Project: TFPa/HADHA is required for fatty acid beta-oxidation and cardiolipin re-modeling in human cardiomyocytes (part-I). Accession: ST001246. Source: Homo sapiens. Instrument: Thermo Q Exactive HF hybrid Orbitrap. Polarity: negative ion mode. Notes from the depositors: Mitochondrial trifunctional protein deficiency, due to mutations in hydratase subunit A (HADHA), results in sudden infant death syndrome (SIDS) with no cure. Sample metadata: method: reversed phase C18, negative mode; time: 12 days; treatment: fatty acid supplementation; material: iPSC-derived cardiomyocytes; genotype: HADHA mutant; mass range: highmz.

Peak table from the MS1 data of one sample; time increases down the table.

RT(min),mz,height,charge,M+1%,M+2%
8.08,1580.934,3.8e4,-,-,-
8.08,1559.844,3.6e4,1,104,-
8.08,1561.948,3.4e4,-,-,-
8.08,1571.947,2.6e4,1,57,-
8.08,1660.930,2.1e4,-,-,-
8.08,1472.185,2.0e4,1,89,-
8.08,1669.900,2.0e4,-,-,-
8.08,1666.909,2.0e4,-,-,-
8.08,1644.942,1.9e4,-,-,-
8.09,1553.908,6.7e4,-,-,-
8.09,1574.896,2.0e4,-,-,-
8.09,1505.895,5.1e4,-,-,-
8.09,1595.936,3.1e4,-,-,-
8.09,1603.931,2.9e4,-,-,-
8.09,1545.871,2.6e4,1,58,-
8.09,1665.905,2.2e4,-,-,-
8.09,1597.938,3.0e4,1,82,42
8.09,1652.956,2.2e4,-,-,-
8.09,1683.928,2.1e4,-,-,-
8.10,1511.920,1.0e5,1,85,47
8.10,1579.927,6.6e4,-,-,-
8.10,1583.893,6.4e4,1,86,-
8.10,1569.950,5.8e4,1,79,-
8.10,1421.784,3.7e4,-,-,-
8.10,1537.893,1.9e4,-,-,-
8.10,1465.911,1.1e5,1,94,-
8.10,1576.955,9.6e4,-,-,-
8.10,1607.944,9.2e4,1,88,-
8.10,1519.934,8.9e4,1,94,-
8.10,1552.909,8.9e4,-,-,-
8.10,1506.923,8.7e4,1,79,-
8.10,1426.965,6.2e4,1,45,-
8.10,1459.903,5.5e4,1,78,45
8.10,1421.743,5.1e4,-,-,-
8.10,1516.934,4.4e4,-,-,-
8.10,1423.163,4.3e4,-,-,-
8.10,1588.889,3.5e4,-,-,-
8.10,1541.907,3.3e4,1,82,-
8.10,1561.849,2.8e4,1,82,57
8.10,1658.966,2.8e4,-,-,-
8.10,1683.917,1.8e4,-,-,-
8.10,1593.925,5.4e4,1,96,-
8.10,1602.925,5.3e4,-,-,-
8.10,1623.909,2.6e4,1,108,-
8.10,1670.904,1.9e4,-,-,-
8.11,1550.914,2.8e4,-,-,-
8.11,1676.930,2.3e4,-,-,-
8.11,1334.246,4.8e4,-,-,-
8.11,1336.246,3.7e4,-,-,-
8.11,1689.935,1.9e4,-,-,-
8.11,1616.904,1.9e4,-,-,-
8.11,1428.964,1.7e4,-,-,-
8.12,1625.903,2.4e4,-,-,-
8.12,1585.885,5.9e4,-,-,-
8.12,1658.932,3.3e4,-,-,-
8.13,1575.950,1.2e5,-,-,-
8.13,1612.891,7.8e4,-,-,-
8.13,1637.936,6.5e4,1,64,-
8.13,1586.866,5.5e4,-,-,-
8.13,1651.916,5.0e4,1,79,-
8.13,1615.895,4.8e4,-,-,-
8.13,1508.931,4.5e4,-,-,-
8.13,1604.904,4.3e4,-,-,-
8.13,1622.948,3.7e4,-,-,-
8.13,1544.872,3.6e4,-,-,-
8.13,1668.876,3.0e4,-,-,-
8.13,1479.981,2.9e4,-,-,-
8.13,1639.911,2.8e4,-,-,-
8.13,1379.991,2.4e4,-,-,-
8.13,1719.920,2.0e4,-,-,-
8.13,1531.905,1.3e5,-,-,-
8.13,1557.932,7.3e4,-,-,-
8.13,1510.942,6.4e4,-,-,-
8.13,1589.902,5.9e4,1,47,-
8.13,1523.884,5.1e4,1,76,-
8.14,1567.923,8.9e4,-,-,-
8.14,1595.982,8.0e4,-,-,-
8.14,1606.916,4.9e4,-,-,-
8.14,1572.890,4.3e4,-,-,-
8.14,1454.433,4.1e4,-,-,-
8.14,1715.945,3.6e4,-,-,-
8.14,1615.933,3.3e4,-,-,-
8.14,1595.971,5.1e4,-,-,-
8.14,1630.924,4.8e4,-,-,-
8.14,1509.936,9.0e4,-,-,-
8.14,1621.950,8.8e4,-,-,-
8.14,1447.630,5.9e4,-,-,-
8.14,1649.914,5.3e4,1,96,-
8.14,1540.950,5.2e4,-,-,-
8.14,1390.894,3.4e4,-,-,-
8.15,1559.915,3.9e4,-,-,-
8.16,1459.449,5.0e4,-,-,-
8.16,1469.441,4.2e4,-,-,-
8.16,1521.879,4.8e4,-,-,-
8.17,1564.902,7.5e4,-,-,-
8.17,1596.978,6.8e4,-,-,-
8.17,1466.940,1.4e5,2,183,-
8.17,1433.924,1.1e5,-,-,-
8.17,1463.230,9.5e4,1,101,-
8.17,1448.300,7.3e4,-,-,-
